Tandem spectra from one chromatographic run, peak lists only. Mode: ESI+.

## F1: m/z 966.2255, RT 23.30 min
147.0659 184
149.0451 782
167.0556 129
207.0326 61
221.0847 675
225.0434 277
239.0953 255
281.0514 200
285.0100 80
299.0623 173
311.2948 46
326.9667 47
341.0183 105
344.9767 65
355.0709 85
359.0291 97
400.9856 200
415.0375 72
418.9962 60
460.9523 342
475.0038 113
534.9711 498
549.0236 36
594.9377 589
608.9907 102
668.9570 999
683.0099 48

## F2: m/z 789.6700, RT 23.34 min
184.0603 999
185.0381 208
186.0644 56
770.7186 113
771.7343 128

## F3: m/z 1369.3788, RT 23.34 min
281.0168 105
281.8198 76
341.0435 100
355.0545 491
356.1104 131
357.0868 136
429.1060 278
430.1505 145
445.2030 71
447.2938 68
503.1318 304
504.1632 146
576.8560 62
579.0829 121
809.8304 58
835.7289 89
964.3680 89
1022.6841 59
1049.4210 83
1295.7275 72
1310.2244 95
1332.4105 137
1333.4105 139
1334.6248 820
1335.3877 999
1337.2792 84
1352.0803 97
1353.0433 77

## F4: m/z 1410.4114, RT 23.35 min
624.7046 185
735.5143 108
750.7700 96
767.8098 106
781.4926 154
782.8538 210
810.9542 782
811.7638 192
814.8383 432
836.1925 695
836.9387 999
837.7178 123
892.7117 163
904.3215 373
932.8629 475
960.8021 427
1004.7451 147
1039.6462 386
1049.8721 237
1087.1075 435
1130.9313 113
1161.2546 117
1189.3042 376
1218.8804 285
1235.2393 178
1281.7534 472
1380.9042 413
1394.6760 404

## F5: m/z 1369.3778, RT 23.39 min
294.9665 88
341.0187 145
342.2928 163
355.0691 745
356.0522 123
429.1418 877
430.0612 252
503.0456 236
504.0298 192
576.8973 87
713.5234 103
776.8436 161
798.8091 97
810.7985 112
815.4734 115
835.7218 148
836.7170 419
838.6072 114
963.5870 88
1101.9653 91
1194.3688 87
1207.1759 89
1280.8967 121
1333.4199 583
1334.2961 999
1346.0557 129
1352.0690 114
1353.2114 136

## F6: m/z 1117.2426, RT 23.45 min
264.2981 146
416.1183 38
614.6476 249
632.6756 295
835.6940 77
893.1616 88
906.1962 60
907.1237 112
956.9577 110
980.2356 70
981.1144 584
994.4695 63
995.2672 324
997.1605 37
1008.4402 59
1009.5595 34
1010.4141 284
1011.1906 999
1033.7485 49
1057.9683 46
1058.7843 63
1068.0454 122
1069.2240 750
1083.1637 759
1084.5204 62
1085.2188 270
1100.0740 95
1101.2185 199

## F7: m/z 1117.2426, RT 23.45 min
833.1581 39
835.7905 118
836.8038 53
892.1758 52
906.1987 58
979.3170 133
980.1829 377
993.5541 45
994.3028 168
1008.6768 55
1010.0229 999
1068.0927 757
1075.0839 37
1076.1682 33
1081.2666 83
1082.2180 549
1084.1127 259
1084.9752 40
1087.4269 33
1098.8766 47
1100.1254 195

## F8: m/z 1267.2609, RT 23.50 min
835.8603 78
847.8724 43
861.1024 69
947.7501 32
1024.1285 31
1040.2261 53
1055.4374 48
1071.1766 72
1128.7679 54
1129.3992 108
1143.3741 198
1145.2417 109
1161.2441 44
1169.8765 38
1179.9045 53
1180.7710 42
1207.9586 52
1208.7734 43
1215.8423 96
1217.1736 988
1231.8157 89
1233.1344 999

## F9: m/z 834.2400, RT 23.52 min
147.0658 109
149.0451 482
221.0846 579
222.0850 155
223.0813 167
225.0434 247
239.0955 210
266.9993 107
281.0514 519
282.0515 201
283.0487 206
285.0101 227
299.0623 410
300.0627 166
301.0595 151
341.0177 199
342.0183 113
343.0168 124
355.0707 999
356.0710 433
357.0682 629
359.0289 182
361.0263 138
400.9846 101
402.9831 96
415.0375 169
416.0382 107
417.0354 192

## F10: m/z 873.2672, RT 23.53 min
351.0627 96
426.4167 101
427.4484 88
439.4550 64
553.2458 120
566.4364 65
589.6689 142
617.4201 75
619.6325 67
625.3347 68
669.6893 126
689.6944 434
690.4650 94
709.9327 119
720.8268 70
750.6763 125
770.7764 93
800.0341 140
810.9766 93
811.8408 219
813.5336 999
814.7330 306
827.8772 108
837.7656 156
842.9340 70
850.9673 107
854.9759 467
855.7438 596

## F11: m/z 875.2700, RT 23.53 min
184.1471 756
219.2597 112
370.4254 101
550.5114 180
564.9130 231
592.8334 102
601.4553 165
612.4964 117
615.3293 179
639.4188 117
641.7887 220
670.8375 204
679.9263 101
692.9448 174
717.4685 204
745.6750 183
750.8157 150
758.1843 173
775.8342 184
797.3483 103
815.6416 999
816.6297 507
823.6683 165
833.8740 101
835.7455 359
845.1891 298
857.6357 329
872.7833 144

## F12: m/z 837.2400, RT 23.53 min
146.9822 115
149.0452 247
151.0420 116
221.0851 271
222.0852 192
223.0814 205
225.0437 102
281.0516 191
282.0521 188
283.0490 225
284.0498 123
299.0626 148
300.0630 130
301.0597 206
302.0603 104
343.0163 122
355.0713 327
356.0717 482
357.0688 792
358.0688 630
359.0662 268
360.0651 121
417.0360 166
418.0358 162
653.6055 339
654.6167 698
777.5980 357
778.6086 999

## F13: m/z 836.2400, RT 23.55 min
147.0656 152
149.0450 541
151.0420 163
221.0847 552
222.0849 214
223.0815 353
225.0435 198
239.0955 164
281.0515 363
282.0518 256
283.0487 398
285.0098 236
287.0063 206
299.0623 339
300.0632 197
301.0599 348
342.0184 122
343.0161 268
355.0701 645
356.0714 555
357.0688 999
358.0690 434
359.0648 253
361.0274 217
402.9820 127
417.0354 299
652.6021 540
776.5912 130

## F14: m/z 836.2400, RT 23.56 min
266.9860 51
267.9619 44
269.0895 48
281.0403 130
282.1215 114
283.0863 197
285.0755 52
343.0836 55
355.0876 553
356.1255 503
357.0938 999
358.0935 390
359.0762 276
429.1128 52
430.1215 58
431.0933 161
432.1959 76
433.1691 60
503.2137 47
504.1646 56
505.1599 196
506.1815 93
507.1746 146
579.2294 49
580.2744 50
776.7006 393
777.7607 159
819.3113 156

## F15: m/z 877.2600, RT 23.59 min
184.0769 185
433.0923 90
501.2592 94
528.5909 86
529.3320 98
562.4277 89
575.6786 82
577.3373 159
579.8358 184
595.0140 106
603.6683 79
604.5997 92
652.6790 85
691.3274 85
694.7863 259
731.6780 106
774.0271 120
776.6605 167
789.0425 454
817.6157 421
818.7934 172
834.7236 91
846.3917 138
847.3224 348
848.2713 95
849.8228 292
850.7597 123
859.6979 999

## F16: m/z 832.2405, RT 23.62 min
147.0659 59
149.0451 296
167.0556 44
207.0328 45
221.0848 423
225.0435 164
239.0953 148
266.9993 85
281.0515 414
285.0101 204
299.0622 330
326.9663 42
341.0185 214
344.9772 79
355.0707 999
359.0289 194
400.9852 116
415.0374 231
418.9957 36
429.0890 67

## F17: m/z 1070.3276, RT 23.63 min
128.0246 64
149.0449 205
169.9909 58
170.1293 58
223.0638 104
225.0447 101
242.1126 54
266.9992 191
278.2594 67
281.0529 273
285.0096 398
299.0624 224
337.1354 58
341.0182 465
355.0704 999
359.0283 411
364.7586 58
421.8121 69
429.0919 95
517.8267 61
520.7203 65
584.7061 56
635.6354 56
782.8839 71
1064.9913 60

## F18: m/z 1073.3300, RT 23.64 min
267.0435 292
281.0952 213
340.9844 510
342.0775 501
343.0874 272
355.0533 739
356.0437 601
357.0500 750
357.9978 186
371.0468 779
372.1424 682
373.0663 576
374.1054 249
429.1358 473
430.1031 482
431.1678 407
432.2318 203
445.1463 633
446.1919 999
447.0894 605
448.1215 388
505.2301 233
519.1350 250
520.2099 270
521.2853 316
522.1795 275
1054.7743 232
1055.8693 204

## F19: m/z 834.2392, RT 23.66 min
147.0657 105
149.0451 517
184.0736 445
221.0845 611
222.0853 155
223.0815 135
225.0433 254
239.0951 200
266.9997 114
281.0515 480
282.0515 190
283.0481 203
285.0103 260
299.0623 448
300.0621 147
301.0593 172
341.0188 235
342.0168 85
343.0164 126
355.0706 999
356.0711 509
357.0677 744
359.0297 173
360.0291 100
361.0273 139
415.0372 135
416.0361 102
417.0356 195

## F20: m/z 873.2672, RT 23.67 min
323.6570 72
369.1702 82
393.0997 83
520.4354 88
525.2831 95
592.4057 69
654.5863 75
655.3965 109
699.3871 96
717.5330 92
737.6762 95
741.7747 83
765.9675 111
769.8339 141
785.6158 77
812.7724 496
813.7913 999
814.7583 788
827.9136 97
828.7818 109
837.4616 213
838.6319 142
844.0471 235
852.6957 128
854.8345 199
855.8718 444
856.6439 211
858.8682 205

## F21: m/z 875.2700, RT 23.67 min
629.3355 33
639.6790 31
692.6138 31
728.3036 33
731.6812 54
784.7009 39
787.8512 30
804.1666 96
815.7219 999
816.7507 551
824.8423 31
832.0096 45
833.9663 31
857.5985 116
858.4905 52

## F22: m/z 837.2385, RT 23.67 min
146.9821 208
184.0735 152
632.6351 57
654.6161 999
655.6218 43
778.6087 550

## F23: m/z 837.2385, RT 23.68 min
356.1810 43
357.1267 119
358.1104 82
359.0994 90
654.7074 35
778.7239 999
779.7277 402

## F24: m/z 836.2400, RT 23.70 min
149.0450 299
151.0421 130
184.0732 560
185.0764 124
221.0850 270
222.0843 138
223.0813 167
225.0439 107
239.0949 132
281.0516 199
282.0519 110
283.0493 201
285.0104 123
287.0077 109
299.0624 216
300.0622 132
301.0593 191
343.0166 121
355.0702 329
356.0712 298
357.0681 583
358.0677 257
359.0655 145
361.0247 102
652.6017 999
653.6058 292
776.5955 330
777.5988 114

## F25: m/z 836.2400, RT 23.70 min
184.0872 61
268.9449 58
281.0971 123
282.0561 65
283.1016 140
284.0771 41
285.0649 49
301.1389 41
355.0475 326
356.0568 315
357.0218 609
358.0289 354
359.0291 218
429.0940 43
430.1733 36
431.0676 93
432.1019 54
433.1160 63
504.1130 34
505.1729 115
506.1926 85
507.1425 93
579.0794 51
776.5841 999
777.6072 548
806.2722 57
807.1710 44
819.2610 117

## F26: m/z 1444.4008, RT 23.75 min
341.1401 91
342.0050 64
355.0952 259
356.1143 146
357.1402 130
370.3779 51
371.1308 98
429.0717 265
430.1501 227
431.2397 162
432.1246 68
503.0824 78
504.2686 125
823.7592 231
824.7826 194
1012.6205 49
1040.4912 73
1172.0359 64
1188.3981 48
1322.2007 64
1338.2534 66
1356.9189 179
1394.3030 92
1406.9108 116
1408.3536 259
1409.5258 634
1410.3422 999
1428.2007 73

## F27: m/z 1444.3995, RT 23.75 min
324.9413 33
327.0905 30
341.0354 113
342.2108 30
355.0563 244
356.1759 71
370.8777 49
429.0985 317
430.1030 158
431.1406 138
503.0283 191
504.2781 94
505.0890 67
519.1626 62
577.9954 31
823.8496 56
1171.0874 31
1334.1804 31
1355.9669 55
1393.1962 33
1406.9689 122
1408.1185 345
1409.2517 999

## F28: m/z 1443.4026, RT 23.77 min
340.9818 272
341.9986 70
355.1924 221
356.0793 120
371.0626 74
429.0988 483
430.0671 186
445.2394 165
503.2093 368
504.2262 221
652.2062 124
680.6283 78
823.6895 257
873.3763 82
1186.2498 87
1319.2258 75
1346.0023 72
1355.1552 93
1356.0129 80
1373.3669 83
1381.0577 98
1391.0540 77
1392.3180 110
1406.3258 348
1407.5809 999
1408.4679 982
1424.3850 110
1425.2244 88

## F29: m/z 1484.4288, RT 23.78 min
594.8212 500
713.9326 423
795.4640 253
824.5941 999
998.9417 308
1149.4001 111
1183.5325 297
1221.3959 357
1341.7839 495
1381.5366 431
1397.2108 201
1441.5366 734
1442.1383 333
1449.4498 382
1457.9760 242
1466.9949 742

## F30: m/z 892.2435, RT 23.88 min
147.0660 88
149.0452 426
167.0557 53
207.0326 87
221.0849 626
223.0651 32
225.0435 349
239.0955 210
266.9994 122
281.0516 445
285.0102 284
295.1041 41
299.0624 391
324.9862 36
326.9661 50
341.0186 785
344.9772 81
355.0709 999
359.0292 665
400.9857 188
415.0376 204
418.9956 54
429.0894 318
475.0046 52

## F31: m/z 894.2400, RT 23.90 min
149.0450 738
221.0847 857
222.0851 181
223.0805 166
225.0430 510
239.0952 270
266.9995 173
281.0514 569
282.0518 177
283.0486 184
285.0097 357
299.0620 526
300.0616 134
301.0603 179
341.0180 764
342.0183 386
343.0167 359
355.0706 999
356.0706 489
357.0683 588
359.0289 703
360.0293 356
361.0263 413
400.9854 182
415.0394 131
429.0875 209
430.0888 158
431.0885 209

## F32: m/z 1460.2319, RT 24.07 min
538.3674 243
611.1825 109
615.6137 169
649.6202 140
651.5282 143
838.7070 112
953.7146 211
1031.7102 129
1093.7290 139
1162.3197 706
1176.0449 143
1236.2242 416
1249.3843 150
1250.2753 294
1264.3220 386
1322.2844 197
1323.4187 508
1324.2499 448
1338.0133 806
1372.1389 182
1373.0873 287
1393.1125 130
1396.0510 189
1405.8855 138
1411.7354 130
1412.4366 552
1426.3927 340
1428.2434 999

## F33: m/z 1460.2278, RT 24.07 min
597.2312 192
816.9741 255
953.2017 217
1113.1263 345
1214.0896 171
1233.1145 196
1235.1179 857
1248.8036 478
1250.7714 188
1262.3511 191
1263.2180 265
1322.9927 999
1328.1384 436
1337.1791 719
1337.9106 239
1340.1146 181
1346.3066 229
1353.3722 320
1371.2974 283
1372.0125 807
1394.8435 313
1408.0798 298
1411.0538 946
1423.7771 313
1425.1333 931
1427.3209 221
1442.7104 524
1443.5935 527

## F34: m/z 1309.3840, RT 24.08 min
355.1944 151
370.0712 72
429.0948 118
611.5771 127
612.1828 77
837.6251 71
1000.4119 87
1022.9383 74
1039.3185 119
1080.4614 81
1086.1798 115
1087.0032 76
1088.1001 250
1187.3717 119
1219.8801 95
1221.1378 275
1222.0591 999
1223.5652 87
1250.2294 294
1251.8389 74
1261.3942 501
1271.8058 100
1274.1167 239
1275.3080 396
1275.9437 73
1277.2581 219
1291.9441 158
1293.1993 86

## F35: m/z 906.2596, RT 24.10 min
147.0659 92
149.0450 445
167.0555 64
207.0326 113
209.0128 30
221.0846 704
225.0432 384
239.0953 272
266.9991 99
281.0513 473
285.0100 293
295.1023 48
299.0621 359
326.9673 31
341.0182 770
344.9778 80
355.0704 999
359.0289 707
400.9849 174
415.0373 202
418.9960 42
429.0892 333
475.0060 63

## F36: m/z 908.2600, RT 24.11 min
147.0657 164
149.0450 700
221.0847 911
222.0851 213
223.0812 190
225.0433 540
239.0952 347
281.0514 552
282.0517 192
283.0488 192
285.0099 336
299.0621 499
300.0626 159
301.0592 155
341.0182 774
342.0187 349
343.0164 377
355.0706 999
356.0713 464
357.0681 531
359.0289 702
360.0294 314
361.0268 350
400.9851 153
415.0370 160
429.0892 276
430.0907 149
431.0878 229

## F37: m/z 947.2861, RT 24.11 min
368.4142 185
425.4501 195
554.1833 173
574.5324 210
578.6927 211
675.8828 187
695.4377 227
708.5998 363
709.4778 292
811.2728 343
838.2583 299
843.7570 183
861.8773 201
862.5626 179
864.9962 496
873.7294 268
886.7370 802
887.6478 944
888.6446 206
900.5849 194
903.8271 382
904.8611 177
910.7043 400
911.9471 450
912.9193 198
917.5872 316
928.7529 515
929.8449 999

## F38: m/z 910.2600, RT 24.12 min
149.0452 931
151.0419 246
221.0849 927
222.0854 403
223.0813 457
225.0434 537
227.0396 263
239.0954 301
281.0515 504
282.0521 319
283.0488 427
285.0100 294
287.0074 275
299.0622 415
300.0626 262
301.0596 351
341.0184 525
342.0186 471
343.0164 764
344.0166 239
355.0709 730
356.0715 632
357.0687 999
358.0686 357
359.0309 480
360.0292 373
361.0270 688
431.0880 366

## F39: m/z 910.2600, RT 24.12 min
221.1704 36
267.0018 41
268.9912 50
281.0288 67
282.0563 58
283.0778 70
341.0518 114
342.0311 105
343.0428 177
344.0334 66
345.1110 32
355.0875 353
356.1116 310
357.0809 475
358.0769 184
359.0714 122
361.0130 48
429.1404 471
430.1395 572
431.0977 999
432.0805 524
433.0751 316
504.1230 37
505.1000 65
506.1320 46
507.1045 31
892.3109 89
893.2140 124

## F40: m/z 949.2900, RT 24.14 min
355.1849 153
369.9326 317
428.2510 246
429.3606 150
510.0115 303
517.2791 110
561.5497 85
590.4856 189
603.5818 147
631.9764 652
634.5878 226
657.9775 496
765.5316 286
786.9026 109
806.0740 231
816.5430 561
827.9189 113
863.7886 907
864.7985 701
888.6385 587
890.7764 476
910.0436 295
913.7690 999
922.8828 437
930.0070 659
931.2250 166
931.9623 81

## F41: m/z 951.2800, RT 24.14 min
297.1274 192
527.6147 194
533.3658 191
536.5158 261
594.8829 340
664.0784 415
670.1172 152
681.3602 158
705.7549 160
808.9662 197
863.1486 331
863.9308 172
865.7219 441
866.6505 189
874.6165 239
877.8951 193
888.9661 213
890.6992 187
891.5869 909
906.6708 499
910.7641 303
915.6561 312
918.7206 209
924.8141 252
932.8867 206
933.8171 999
934.7662 338
938.9411 151

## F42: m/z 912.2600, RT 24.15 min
269.0802 73
281.1713 52
282.1162 68
283.0836 116
285.0676 50
341.0700 95
342.0285 107
343.0594 196
344.0452 141
345.0589 102
355.0842 240
356.1238 273
357.1165 613
358.0964 384
359.0992 337
360.0732 127
361.0557 80
429.0990 217
430.1463 411
431.1457 999
432.1483 917
433.1194 909
434.1050 342
435.0961 173
506.1807 63
507.1655 60
894.3259 124
895.2821 234

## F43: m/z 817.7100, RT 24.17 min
184.0461 999
185.0300 256
186.0507 80
798.7603 63
799.7327 235

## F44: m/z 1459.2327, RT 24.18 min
1160.0055 34
1234.0918 72
1247.9371 194
1262.1003 55
1321.2925 59
1322.0977 232
1335.1644 221
1336.0903 999
1351.2278 109
1352.0710 274
1409.9650 316
1423.4978 66
1424.2236 111
1425.9122 111
1442.2484 59

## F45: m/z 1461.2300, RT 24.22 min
839.8630 34
1073.9670 59
1085.0471 98
1090.1572 35
1101.0797 34
1115.0724 73
1236.1964 234
1249.1653 103
1250.2054 144
1264.2152 287
1265.1500 69
1282.2214 42
1297.8927 55
1322.1611 123
1323.4578 169
1324.2344 759
1338.2734 635
1353.3607 206
1354.3707 180
1372.9918 46
1387.3358 50
1391.7288 79
1395.1476 36
1412.1462 999
1426.3876 107
1428.0424 422
1442.8331 94
1444.2577 337

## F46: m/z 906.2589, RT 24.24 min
147.0659 99
149.0450 453
167.0554 52
184.0732 82
207.0325 89
221.0846 728
225.0433 395
239.0951 248
266.9991 128
281.0513 481
285.0099 330
295.1031 49
299.0621 394
326.9660 48
341.0181 747
344.9773 77
355.0704 999
359.0287 684
400.9855 164
415.0372 197
418.9958 59
429.0888 320
475.0045 54

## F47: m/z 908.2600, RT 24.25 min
147.0665 138
149.0451 688
221.0845 976
222.0852 215
223.0806 170
225.0433 564
226.0439 149
239.0947 349
281.0514 556
282.0513 171
283.0482 210
285.0100 340
299.0620 512
300.0617 156
301.0592 134
341.0179 715
342.0176 369
343.0162 334
355.0706 999
356.0709 434
357.0685 515
359.0291 699
360.0289 264
361.0266 315
400.9833 138
429.0881 232
430.0888 163
431.0869 233

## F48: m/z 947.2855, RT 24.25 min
601.5848 54
708.6160 95
815.8046 999
837.8203 56
858.9063 49
886.7946 53
887.6285 79
911.7515 37
929.0364 45
930.0950 30

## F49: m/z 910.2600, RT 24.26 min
221.0570 35
266.9460 71
269.0317 55
281.1390 75
282.1879 60
283.0547 85
341.0651 135
341.9756 89
343.0616 181
344.0992 49
345.1731 43
355.0979 268
356.0568 220
357.0860 467
358.1464 153
359.1299 132
361.1032 46
429.0844 443
430.1074 450
431.0946 999
432.0919 417
433.1455 417
504.2131 42
505.1796 84
506.2714 46
507.2820 40
891.7769 33
893.1587 168

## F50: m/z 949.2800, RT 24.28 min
528.2900 143
596.5179 198
605.0074 153
637.6072 232
709.7053 101
734.4482 212
814.0051 112
816.1846 188
817.7797 217
832.1875 164
835.6723 144
837.9240 999
838.8572 356
856.2827 175
863.8990 131
864.9707 306
886.0717 137
889.4678 371
890.3325 289
894.9033 146
905.0953 210
908.8582 110
909.7421 171
912.9610 106
919.8200 453
935.0392 231
936.9230 172
938.6403 104

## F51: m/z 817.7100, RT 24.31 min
184.0887 999
185.0692 291
186.0749 97
799.8332 277

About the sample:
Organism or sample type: Homo sapiens
MS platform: LTQ Velos ETD
Method: LC-MS/MS lipidomics, positive mode
Material: blood plasma
Data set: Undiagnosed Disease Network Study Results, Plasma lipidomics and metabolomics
